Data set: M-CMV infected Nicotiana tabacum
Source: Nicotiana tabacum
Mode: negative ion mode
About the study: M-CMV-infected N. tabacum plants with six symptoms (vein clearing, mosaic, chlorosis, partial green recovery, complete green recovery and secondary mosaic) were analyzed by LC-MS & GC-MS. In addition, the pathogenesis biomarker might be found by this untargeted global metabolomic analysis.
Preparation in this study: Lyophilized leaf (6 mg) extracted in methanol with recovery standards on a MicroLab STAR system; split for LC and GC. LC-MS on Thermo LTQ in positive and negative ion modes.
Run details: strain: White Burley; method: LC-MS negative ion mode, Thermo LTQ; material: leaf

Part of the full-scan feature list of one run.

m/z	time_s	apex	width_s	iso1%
504.2	113	5.1e3	2	30
345.0	113	3.2e3	3	38
433.0	113	3.1e3	3	26
285.0	113	2.0e3	2	-
405.2	113	1.8e3	2	25
288.2	113	7.0e2	6	-
526.3	113	6.7e2	1	-
452.0	114	7.3e2	3	47
403.2	114	2.4e3	2	-
509.2	114	2.4e3	2	-
142.1	114	1.7e3	6	-
345.3	114	9.5e2	11	-
230.0	115	3.6e3	2	-
229.1	115	2.5e3	2	-
244.0	115	2.5e3	2	-
279.0	115	2.4e3	2	27
342.1	115	2.3e3	2	-
385.2	115	2.2e3	2	-
218.0	115	1.3e3	2	-
315.1	115	1.3e3	2	-
359.2	115	1.1e3	2	-
399.2	115	9.4e2	2	-
352.2	115	9.3e2	1	-
398.2	115	9.1e2	5	-
538.7	115	8.2e2	4	-
540.5	115	7.8e2	3	-
554.4	115	7.0e2	3	-
365.3	115	7.0e2	2	-
367.3	115	6.7e2	2	-
240.1	115	2.1e3	2	-
231.1	115	2.0e3	2	-
243.1	115	1.9e3	3	-
382.2	115	1.8e3	2	-
383.2	115	1.8e3	3	-
228.2	115	1.8e3	3	-
242.1	115	1.7e3	3	-
384.3	115	1.6e3	2	-
343.1	115	1.4e3	3	-
234.0	115	1.3e3	2	-
289.0	115	1.3e3	3	-
